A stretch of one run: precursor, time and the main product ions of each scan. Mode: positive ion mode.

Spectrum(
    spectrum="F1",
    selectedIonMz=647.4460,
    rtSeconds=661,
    ms2=[(99.0459, 107), (144.9135, 133), (150.0677, 107), (193.0556, 247), (211.0598, 345), (212.0671, 116), (214.0605, 127), (229.0716, 376), (245.0094, 120), (252.0542, 133), (263.2599, 111), (264.2639, 127), (281.1416, 116), (289.9422, 138), (293.1293, 109), (295.8960, 129), (320.2559, 149), (321.0069, 168), (363.1846, 120), (391.3543, 105), (392.2357, 118), (393.2757, 114), (416.9272, 107), (420.2377, 127), (423.1891, 122), (445.2576, 142), (479.1204, 122), (533.9142, 111), (535.3338, 135), (535.4081, 107), (587.4246, 195), (587.5489, 192), (592.4865, 107), (627.4037, 125), (643.5246, 107), (647.4537, 999)]
)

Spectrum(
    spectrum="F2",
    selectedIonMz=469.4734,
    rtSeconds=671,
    ms2=[(97.0619, 132), (151.0949, 112), (184.8871, 123), (197.9212, 67), (204.0592, 105), (226.2539, 239), (227.2560, 185), (228.9553, 134), (239.1550, 114), (241.0123, 116), (241.2211, 105), (244.2620, 999), (245.2624, 129), (246.2623, 103), (254.2923, 103), (255.2935, 134), (255.3221, 100), (261.2580, 94), (264.0285, 80), (269.2480, 410), (272.3013, 112), (296.2728, 94), (343.8082, 125), (349.3147, 56), (402.1405, 96), (405.2159, 60), (466.4012, 94)]
)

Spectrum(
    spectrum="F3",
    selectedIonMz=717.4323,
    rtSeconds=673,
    ms2=[(95.0727, 140), (147.0178, 107), (151.1089, 102), (165.0939, 100), (184.0749, 92), (193.1602, 114), (194.1640, 102), (199.2100, 140), (245.0662, 111), (306.1329, 98), (306.2775, 105), (311.2145, 94), (313.9418, 112), (365.1821, 167), (412.1485, 98), (420.2456, 96), (421.2508, 121), (472.4401, 112), (477.3265, 94), (497.2815, 999), (497.3761, 111), (498.2858, 455), (499.2863, 305), (505.8664, 107), (515.0013, 102), (515.8813, 100), (533.3419, 102), (575.4880, 98), (582.3515, 96), (601.5029, 102), (646.5465, 132), (713.5792, 98), (714.5172, 100), (714.6948, 107), (715.5400, 100), (717.4317, 189)]
)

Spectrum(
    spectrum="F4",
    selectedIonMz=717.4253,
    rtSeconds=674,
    ms2=[(137.0928, 46), (142.1769, 39), (151.1083, 54), (152.1139, 48), (184.0721, 66), (193.1591, 125), (233.2035, 38), (243.1297, 33), (270.9692, 59), (272.2567, 40), (284.7058, 41), (306.2800, 53), (331.1869, 41), (348.7495, 38), (363.1718, 68), (364.1842, 35), (365.1746, 35), (441.1520, 33), (441.2188, 92), (442.2088, 46), (477.3086, 53), (497.2790, 999), (497.3474, 42), (498.1151, 38), (498.2857, 199), (499.2864, 114), (500.2751, 35), (520.6041, 43), (525.2680, 37), (538.2949, 48), (556.5222, 33), (588.5735, 41), (645.5292, 49), (646.5397, 44), (715.5057, 33), (717.4249, 261)]
)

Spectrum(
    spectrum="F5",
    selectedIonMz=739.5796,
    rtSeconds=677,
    ms2=[(101.0661, 141), (125.1331, 145), (133.0942, 125), (162.1309, 145), (181.0468, 125), (184.0775, 264), (192.0692, 123), (205.0822, 239), (232.0996, 123), (233.0781, 366), (233.1669, 147), (234.1423, 129), (235.1685, 155), (249.1085, 121), (251.0930, 454), (252.1018, 116), (262.1409, 170), (269.1001, 927), (271.1010, 118), (285.1351, 125), (290.1389, 231), (293.1006, 133), (297.1725, 153), (306.1425, 298), (308.1478, 999), (309.1554, 319), (326.1570, 280), (327.1186, 139), (327.1617, 194), (348.1392, 127), (363.1814, 133), (419.2343, 180), (425.3588, 127), (465.3444, 118), (475.2906, 190), (493.3258, 118)]
)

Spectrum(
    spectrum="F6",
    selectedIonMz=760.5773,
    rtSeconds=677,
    ms2=[(83.0625, 100), (84.0784, 76), (101.0732, 82), (124.0832, 80), (145.0881, 62), (152.1102, 74), (157.1205, 61), (171.0279, 62), (184.0723, 999), (184.8946, 92), (185.0816, 72), (197.0798, 78), (211.0376, 102), (217.1807, 69), (255.1594, 67), (269.1005, 80), (300.2750, 91), (320.2159, 72), (323.3007, 66), (337.2703, 67), (460.9722, 65), (497.2802, 210), (498.0348, 71), (498.2814, 96), (498.3853, 66), (503.3726, 72), (551.5013, 92), (573.4844, 74), (601.5492, 67), (643.5174, 128), (645.5316, 119), (646.5488, 120), (649.4116, 62), (717.4256, 162), (757.5925, 94), (758.6136, 71)]
)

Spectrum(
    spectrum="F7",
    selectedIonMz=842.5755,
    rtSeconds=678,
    ms2=[(117.0964, 122), (125.0864, 142), (145.0860, 116), (157.0984, 132), (163.0869, 114), (184.0759, 130), (197.0718, 108), (216.9260, 104), (218.9200, 256), (232.1334, 106), (234.1823, 112), (238.8536, 138), (256.1452, 114), (264.0832, 126), (264.1898, 124), (299.2431, 128), (302.1666, 112), (315.2386, 106), (318.1678, 222), (321.1888, 124), (346.1615, 114), (364.1696, 177), (365.3019, 112), (422.2821, 132), (460.3075, 110), (542.4321, 106), (559.4154, 136), (705.4129, 122), (771.6046, 169), (774.4620, 116), (782.5544, 118), (783.5684, 122), (838.6213, 114), (839.5485, 126), (840.6359, 183), (842.5803, 999)]
)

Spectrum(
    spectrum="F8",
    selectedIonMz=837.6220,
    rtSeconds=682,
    ms2=[(55.0093, 185), (87.0443, 392), (93.0671, 178), (101.0721, 225), (133.0828, 183), (137.1309, 164), (147.0099, 143), (184.0765, 138), (184.8811, 138), (203.1562, 132), (218.9272, 170), (231.1073, 154), (233.0242, 201), (273.1574, 135), (279.1449, 178), (283.1524, 159), (299.0602, 138), (300.1628, 188), (318.1724, 164), (318.6814, 156), (345.7708, 180), (346.1642, 999), (347.1689, 172), (355.0685, 223), (364.1781, 392), (365.1839, 273), (421.2646, 146), (463.2240, 140), (476.2972, 337), (530.9000, 143), (536.3185, 143), (705.4219, 132), (720.4586, 154), (761.6133, 151), (834.5717, 151), (835.8758, 140)]
)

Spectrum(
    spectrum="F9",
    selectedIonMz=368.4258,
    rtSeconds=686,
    ms2=[(102.8872, 45), (105.0439, 27), (129.0957, 42), (132.9846, 44), (135.0789, 64), (140.9025, 40), (184.9791, 59), (205.9121, 34), (242.7964, 45), (245.9194, 25), (246.0410, 34), (249.1125, 38), (252.8728, 55), (303.7479, 39), (324.3237, 120), (325.3495, 58), (353.1671, 40), (366.3252, 61), (366.3822, 37), (368.4271, 999)]
)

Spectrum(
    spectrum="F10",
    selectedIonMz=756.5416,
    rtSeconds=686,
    ms2=[(97.0619, 60), (131.0295, 56), (133.9538, 59), (137.0499, 57), (145.0886, 60), (167.0124, 77), (181.1303, 110), (184.0709, 388), (200.1228, 67), (202.9901, 57), (205.0828, 125), (211.2000, 58), (253.0739, 67), (256.1331, 68), (284.1233, 56), (302.1352, 150), (303.1384, 67), (317.1672, 59), (320.1452, 377), (321.1566, 204), (322.1555, 58), (347.1767, 59), (409.3200, 56), (472.2755, 57), (551.4985, 76), (569.3522, 60), (584.3892, 74), (643.5186, 58), (644.4231, 63), (646.4233, 63), (670.4782, 60), (697.5245, 66), (711.3958, 70), (712.3919, 77), (722.3192, 81), (756.5401, 999)]
)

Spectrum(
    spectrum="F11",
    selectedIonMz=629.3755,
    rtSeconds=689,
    ms2=[(89.0574, 136), (106.0405, 112), (135.1159, 78), (152.9603, 121), (157.0986, 114), (176.0643, 80), (198.8622, 108), (226.9536, 78), (261.1553, 108), (270.2408, 114), (286.1811, 112), (289.0230, 77), (298.9067, 73), (305.2083, 133), (332.3175, 78), (340.4111, 73), (342.1922, 114), (359.0303, 92), (366.3405, 84), (371.2306, 93), (392.8038, 73), (416.1168, 75), (436.9879, 101), (474.3082, 82), (486.0343, 82), (507.2173, 99), (515.0010, 80), (553.3504, 127), (565.0111, 77), (574.6963, 97), (608.6270, 101), (609.3848, 88), (626.5342, 73), (627.5597, 77), (627.8286, 99), (629.3752, 999)]
)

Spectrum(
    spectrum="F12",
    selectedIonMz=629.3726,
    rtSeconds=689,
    ms2=[(96.9187, 103), (145.9322, 71), (149.0926, 63), (158.9681, 84), (168.0385, 80), (187.0988, 77), (189.1327, 85), (190.0223, 65), (199.9534, 91), (206.8939, 67), (235.0893, 66), (239.0990, 75), (256.2593, 81), (265.1919, 65), (270.2497, 63), (273.1889, 78), (282.1255, 71), (284.2698, 65), (301.0644, 63), (317.8730, 75), (370.2801, 63), (439.2208, 65), (440.2001, 77), (455.3472, 89), (472.9266, 70), (487.3571, 80), (493.6660, 73), (496.2696, 106), (497.2674, 130), (498.2789, 67), (509.2635, 70), (535.8400, 73), (553.6088, 66), (558.4822, 88), (618.4281, 88), (629.3737, 999)]
)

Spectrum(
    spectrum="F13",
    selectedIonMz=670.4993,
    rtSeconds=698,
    ms2=[(123.0751, 50), (147.0143, 44), (152.0018, 46), (154.0848, 52), (159.0319, 43), (159.0821, 57), (198.8636, 68), (205.1099, 72), (205.1441, 56), (219.9229, 52), (239.0889, 63), (241.2114, 58), (282.8261, 53), (289.0784, 45), (292.2947, 45), (294.2454, 71), (295.1403, 42), (311.1385, 53), (311.2837, 53), (327.2649, 67), (334.1223, 62), (426.9906, 42), (446.2526, 104), (557.8947, 53), (558.3741, 50), (559.3718, 58), (587.3129, 43), (603.4257, 44), (629.3637, 111), (630.3820, 89), (632.4949, 47), (648.3055, 43), (667.6662, 42), (668.5822, 63), (668.6356, 68), (670.4974, 999)]
)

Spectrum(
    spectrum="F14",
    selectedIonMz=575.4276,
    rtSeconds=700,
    ms2=[(124.0832, 51), (129.0885, 40), (153.0532, 64), (181.0482, 43), (183.0617, 46), (201.1161, 30), (210.9539, 34), (222.1362, 35), (223.1358, 40), (245.1368, 31), (283.2552, 43), (310.1061, 54), (351.1744, 138), (352.1917, 27), (389.2058, 34), (401.0918, 34), (437.1859, 36), (463.3046, 310), (463.3698, 48), (464.3075, 128), (465.3109, 34), (487.3132, 35), (497.0772, 40), (514.4040, 29), (530.7629, 23), (560.7599, 27), (565.3164, 29), (567.1187, 35), (573.3458, 33), (573.4000, 29), (575.4280, 999)]
)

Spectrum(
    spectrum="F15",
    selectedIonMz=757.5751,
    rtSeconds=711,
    ms2=[(115.0700, 84), (118.9665, 85), (137.1333, 91), (151.0750, 74), (173.1141, 84), (173.1533, 84), (176.0664, 75), (184.0719, 999), (184.1032, 106), (203.1272, 94), (224.0632, 84), (226.9529, 78), (227.1258, 88), (228.1223, 84), (233.0273, 109), (247.1203, 72), (278.0236, 75), (278.8761, 234), (299.0547, 125), (319.1466, 98), (321.1313, 91), (355.0670, 82), (359.0315, 94), (371.0930, 135), (415.0334, 88), (429.0855, 82), (474.8130, 91), (484.3513, 78), (491.3808, 89), (516.3625, 72), (552.4963, 79), (574.5419, 77), (577.5237, 79), (645.4381, 87), (674.0015, 75), (757.5752, 297)]
)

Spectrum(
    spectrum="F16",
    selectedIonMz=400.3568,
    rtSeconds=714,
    ms2=[(120.9894, 120), (151.1312, 76), (152.1913, 54), (172.0826, 82), (176.0612, 102), (177.1126, 72), (194.1163, 85), (195.9680, 80), (211.0926, 87), (215.0767, 91), (220.1793, 98), (226.9590, 93), (239.1545, 89), (241.0118, 70), (244.1078, 117), (259.1923, 120), (259.2275, 91), (283.2554, 93), (283.7742, 46), (329.1642, 122), (343.2327, 106), (353.2297, 89), (357.1785, 74), (379.3125, 76), (384.3310, 74), (385.3215, 193), (392.7633, 83), (397.9134, 126), (400.3570, 999)]
)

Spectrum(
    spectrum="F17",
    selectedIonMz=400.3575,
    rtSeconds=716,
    ms2=[(80.9456, 99), (108.9982, 60), (124.0878, 71), (162.9929, 71), (172.1166, 60), (194.0250, 71), (203.9027, 47), (212.1222, 68), (232.1727, 80), (244.1639, 93), (245.2709, 66), (252.7143, 68), (258.1788, 63), (259.1909, 57), (261.0873, 36), (271.1134, 48), (278.1460, 81), (284.2769, 104), (300.2375, 62), (309.3159, 68), (334.1966, 87), (340.3553, 56), (355.2091, 75), (363.2984, 56), (369.3173, 66), (384.3246, 75), (386.3409, 59), (398.2150, 51), (400.3577, 999)]
)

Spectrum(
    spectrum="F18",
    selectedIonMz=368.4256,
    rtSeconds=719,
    ms2=[(83.0553, 31), (83.0824, 31), (109.0977, 46), (111.1106, 46), (128.0629, 34), (135.1154, 53), (145.0953, 41), (147.1185, 33), (149.1339, 63), (161.1343, 73), (175.1549, 51), (185.0190, 42), (188.1226, 35), (193.9860, 47), (195.9707, 38), (204.9143, 66), (210.0857, 52), (216.1829, 29), (233.2307, 46), (254.9594, 55), (265.1531, 46), (310.2846, 49), (324.3293, 110), (325.3306, 57), (343.2067, 31), (352.3893, 47), (358.3213, 58), (366.2023, 63), (366.2365, 40), (368.4250, 999)]
)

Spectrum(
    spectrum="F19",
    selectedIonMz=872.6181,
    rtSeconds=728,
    ms2=[(113.1248, 292), (138.1405, 346), (174.9495, 228), (175.1362, 272), (233.0360, 282), (233.1726, 346), (268.8849, 277), (277.1017, 287), (300.7087, 262), (305.0991, 356), (316.2053, 326), (318.1738, 232), (323.1122, 999), (324.1137, 277), (343.1251, 287), (353.1841, 287), (360.7594, 232), (361.9611, 311), (378.1510, 237), (379.1757, 485), (380.1832, 247), (397.1750, 594), (470.9523, 297), (509.3153, 317), (547.8606, 242), (581.3604, 237), (603.0851, 297), (605.5724, 247), (635.4993, 262), (661.5299, 410), (703.4425, 232), (789.5014, 232), (805.5134, 331), (840.6115, 262), (870.1271, 267), (872.6111, 900)]
)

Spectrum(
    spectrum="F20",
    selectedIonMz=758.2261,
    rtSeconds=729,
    ms2=[(123.9416, 157), (147.0607, 133), (164.0044, 180), (184.0724, 999), (189.1711, 175), (209.1159, 164), (221.0827, 147), (224.2805, 140), (225.0910, 147), (227.1236, 201), (239.0837, 133), (247.1609, 143), (281.0519, 351), (286.0036, 138), (299.0591, 178), (300.0559, 166), (301.0732, 143), (313.2682, 143), (317.8695, 136), (341.0154, 197), (341.0411, 143), (341.9227, 180), (348.2817, 133), (356.0822, 180), (359.0253, 260), (361.0358, 140), (362.2682, 204), (416.0319, 337), (429.0912, 199), (431.0884, 211), (503.1047, 222), (508.3534, 164), (511.3967, 145), (552.5038, 164), (679.0480, 143), (756.5399, 187)]
)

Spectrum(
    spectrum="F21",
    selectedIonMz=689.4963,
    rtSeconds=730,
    ms2=[(123.1175, 142), (133.0806, 163), (157.1256, 91), (162.9928, 117), (166.1089, 132), (185.0490, 111), (216.9237, 93), (230.2200, 107), (239.0564, 124), (241.0712, 119), (249.0367, 124), (309.2703, 140), (315.1324, 115), (382.3228, 101), (385.1695, 105), (397.2119, 101), (407.2986, 115), (433.1556, 91), (465.2451, 152), (492.0556, 117), (563.0316, 122), (564.5043, 91), (565.1042, 91), (576.5072, 119), (577.3631, 134), (577.4717, 115), (578.3716, 344), (609.0129, 105), (634.4991, 105), (671.5066, 140), (686.4432, 163), (686.5349, 95), (686.6428, 130), (687.4557, 138), (687.5611, 103), (689.4933, 999)]
)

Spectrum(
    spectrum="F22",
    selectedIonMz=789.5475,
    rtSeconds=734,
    ms2=[(167.9743, 124), (170.9580, 124), (177.1126, 154), (179.1104, 143), (183.1717, 145), (184.0722, 503), (184.1227, 122), (189.0756, 138), (203.1201, 129), (205.0825, 175), (205.1053, 124), (207.1401, 136), (218.9158, 119), (223.1925, 136), (226.2649, 117), (281.1851, 124), (309.2005, 140), (339.0327, 129), (342.9457, 124), (344.0105, 129), (360.9115, 138), (388.1834, 131), (418.4020, 122), (448.7503, 119), (461.3613, 117), (493.3983, 131), (633.5013, 126), (661.5411, 297), (668.7178, 133), (672.5684, 218), (747.0593, 157), (757.4729, 129), (778.8881, 136), (787.4998, 143), (787.6047, 342), (789.5549, 999)]
)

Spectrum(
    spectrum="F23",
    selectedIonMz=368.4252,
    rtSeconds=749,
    ms2=[(104.0062, 90), (107.0065, 58), (113.0954, 67), (114.1252, 72), (144.9852, 63), (146.9835, 50), (170.0285, 106), (191.0980, 66), (213.1075, 64), (231.1558, 66), (236.0382, 41), (254.9595, 70), (269.7630, 42), (281.9085, 35), (281.9720, 47), (295.1235, 47), (322.9756, 77), (323.1078, 35), (324.3233, 159), (325.3346, 50), (326.8491, 54), (352.3857, 45), (368.4264, 999)]
)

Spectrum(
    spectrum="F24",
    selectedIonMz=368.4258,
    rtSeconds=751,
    ms2=[(104.0071, 65), (107.9670, 80), (149.0806, 50), (151.0116, 71), (176.0771, 56), (202.9642, 57), (213.0525, 77), (213.1163, 61), (224.7394, 71), (225.1210, 62), (233.0093, 45), (237.1116, 64), (257.2406, 54), (299.1328, 81), (311.1189, 44), (324.3226, 116), (325.3201, 65), (340.3882, 40), (366.1874, 64), (368.4258, 999)]
)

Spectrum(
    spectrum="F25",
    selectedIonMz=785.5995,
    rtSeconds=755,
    ms2=[(79.0343, 141), (87.0407, 123), (124.0842, 134), (147.0270, 127), (157.1207, 185), (169.0968, 132), (173.0174, 145), (175.0735, 159), (184.0729, 396), (203.1228, 121), (205.0454, 273), (211.0869, 121), (226.9560, 116), (232.1211, 165), (235.1931, 125), (251.0908, 141), (260.9587, 130), (273.1859, 121), (278.9759, 136), (279.0847, 972), (280.0889, 201), (297.0948, 999), (352.9384, 165), (353.1584, 483), (354.1663, 121), (465.2786, 329), (466.2860, 132), (473.1518, 139), (503.4177, 130), (507.3995, 150), (595.4120, 206), (645.5524, 134), (718.6412, 118), (729.5340, 159), (783.6029, 163), (785.6071, 165)]
)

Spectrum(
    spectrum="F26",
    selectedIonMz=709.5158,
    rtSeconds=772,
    ms2=[(158.9622, 86), (184.0710, 97), (216.9170, 98), (260.1048, 89), (269.2569, 76), (280.9212, 81), (286.1395, 98), (306.0132, 78), (323.9943, 76), (342.8677, 81), (364.1810, 88), (396.4549, 114), (419.2432, 91), (440.2061, 79), (469.3234, 82), (495.2650, 709), (496.2771, 233), (551.3295, 999), (551.3950, 127), (551.4357, 139), (552.3304, 583), (553.3383, 81), (573.0129, 97), (575.0466, 73), (598.1797, 83), (607.3900, 815), (608.3967, 589), (609.4004, 135), (649.2491, 79), (663.4507, 521), (663.5243, 83), (664.4601, 384), (665.4609, 270), (705.5261, 133), (706.5165, 146), (709.5140, 155)]
)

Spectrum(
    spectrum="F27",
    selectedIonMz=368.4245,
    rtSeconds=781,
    ms2=[(90.9729, 75), (127.0363, 122), (324.3189, 96), (368.4209, 999)]
)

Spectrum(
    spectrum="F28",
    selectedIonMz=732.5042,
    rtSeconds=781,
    ms2=[(67.8933, 80), (101.0897, 91), (115.0717, 123), (184.0718, 177), (184.1082, 75), (185.0832, 86), (203.1303, 76), (317.1313, 81), (339.2908, 75), (340.2948, 80), (373.1914, 75), (385.9521, 84), (429.2896, 91), (462.3670, 97), (495.0783, 89), (495.3039, 83), (496.3352, 80), (502.0246, 75), (532.2867, 91), (551.3260, 120), (552.3372, 94), (607.3840, 171), (607.4459, 73), (608.2203, 94), (608.3965, 80), (641.6714, 122), (663.4542, 107), (664.4663, 83), (686.4340, 141), (687.2489, 123), (687.4393, 999), (688.4517, 577), (689.4331, 197), (691.9941, 89), (693.9931, 75), (729.4692, 96)]
)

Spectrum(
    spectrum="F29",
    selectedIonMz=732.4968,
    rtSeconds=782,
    ms2=[(117.0505, 111), (125.0967, 106), (156.9878, 147), (158.9641, 86), (162.9996, 100), (177.0059, 88), (177.1154, 123), (184.0743, 385), (185.0777, 100), (186.1176, 98), (191.0257, 123), (203.1189, 121), (205.1040, 207), (245.9549, 100), (255.0027, 100), (353.2167, 88), (372.9763, 88), (439.3731, 88), (459.1410, 96), (471.1278, 90), (495.3524, 176), (503.3124, 92), (550.5610, 121), (551.3311, 199), (552.3162, 88), (607.3880, 139), (618.5193, 111), (663.4573, 90), (686.4470, 100), (686.5193, 90), (687.3217, 104), (687.4368, 999), (688.4415, 628), (691.9050, 90), (711.6469, 131), (732.4948, 121)]
)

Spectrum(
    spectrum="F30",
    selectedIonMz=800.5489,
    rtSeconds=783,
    ms2=[(83.0460, 126), (92.0685, 131), (99.0951, 131), (118.0616, 155), (121.0765, 147), (133.0733, 124), (133.1054, 136), (134.1187, 140), (135.0866, 193), (136.0858, 999), (137.1057, 340), (138.1010, 920), (139.0864, 395), (140.0836, 447), (140.1208, 174), (141.0787, 152), (141.1009, 178), (143.0989, 133), (184.0653, 281), (191.1745, 121), (201.0874, 162), (294.9485, 128), (394.9673, 124), (397.3888, 138), (407.2370, 124), (445.8939, 124), (574.0449, 138), (605.5493, 166), (607.3741, 121), (625.5358, 124), (661.0011, 140), (685.4374, 378), (686.4487, 128), (687.4272, 121), (687.4637, 147), (689.6389, 126)]
)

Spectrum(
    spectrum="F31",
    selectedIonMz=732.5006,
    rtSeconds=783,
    ms2=[(87.0411, 159), (124.9991, 167), (161.0818, 150), (182.2306, 137), (184.0728, 747), (184.0950, 104), (200.9521, 100), (203.1278, 122), (206.1392, 115), (216.9227, 106), (230.0262, 117), (235.1588, 122), (283.1808, 96), (337.2708, 135), (340.7759, 128), (359.2014, 106), (371.7648, 145), (393.8501, 102), (446.3389, 117), (455.3630, 130), (495.2711, 211), (544.9235, 104), (552.3266, 137), (568.5761, 109), (606.9913, 117), (608.4109, 128), (663.4771, 150), (684.5845, 96), (685.4325, 100), (686.4451, 235), (687.4434, 999), (687.6357, 100), (688.4449, 330), (689.4533, 109), (690.9811, 113), (729.4542, 102)]
)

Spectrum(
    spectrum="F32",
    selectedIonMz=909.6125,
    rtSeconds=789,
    ms2=[(124.0862, 683), (125.0854, 65), (145.0855, 53), (148.0820, 60), (206.1336, 54), (207.1454, 54), (210.7948, 62), (216.9140, 54), (226.9456, 64), (243.1649, 54), (246.1622, 95), (246.2551, 55), (247.1661, 999), (248.0973, 57), (248.1678, 249), (249.1600, 97), (259.2142, 54), (282.0250, 54), (283.0208, 90), (286.9918, 95), (305.9775, 66), (314.9871, 66), (325.0972, 71), (333.2044, 61), (362.9274, 56), (414.8749, 56), (563.9175, 56), (564.5645, 58), (598.1552, 54), (650.6375, 54), (662.5618, 72), (686.4279, 59), (768.7447, 61), (780.5424, 89), (782.5728, 74), (791.4244, 54)]
)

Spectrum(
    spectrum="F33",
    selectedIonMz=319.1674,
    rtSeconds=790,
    ms2=[(110.0757, 89), (119.9811, 101), (125.0771, 131), (173.0903, 93), (176.0794, 97), (184.0979, 114), (197.0952, 141), (199.1333, 65), (211.0989, 116), (212.1103, 164), (213.1111, 177), (235.0890, 124), (235.1225, 126), (236.0990, 124), (237.1118, 74), (238.1020, 190), (238.1376, 84), (239.1172, 86), (241.0978, 112), (253.2607, 55), (261.1124, 91), (262.0995, 135), (262.1311, 110), (277.1390, 84), (278.1405, 126), (303.1371, 97), (319.1648, 999)]
)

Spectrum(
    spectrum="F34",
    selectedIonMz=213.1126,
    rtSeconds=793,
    ms2=[(80.0464, 154), (102.9492, 152), (107.0577, 111), (120.0790, 126), (124.0830, 120), (128.0446, 124), (130.0635, 141), (132.0525, 92), (140.0583, 148), (143.0668, 120), (145.0351, 109), (145.0754, 276), (146.0799, 165), (147.0555, 126), (150.0637, 96), (156.0779, 98), (157.0729, 135), (158.0685, 113), (159.0823, 105), (161.0970, 98), (169.0705, 111), (170.0878, 116), (172.0882, 137), (173.0934, 556), (174.0914, 276), (179.0380, 90), (181.0518, 96), (185.0836, 130), (186.0856, 137), (187.1093, 263), (196.0955, 107), (197.0794, 101), (198.0942, 103), (200.0965, 109), (211.0965, 130), (213.1142, 999)]
)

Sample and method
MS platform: maXis
This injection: method: maXis; run type: blank
Title: Rapid Response non-CF1
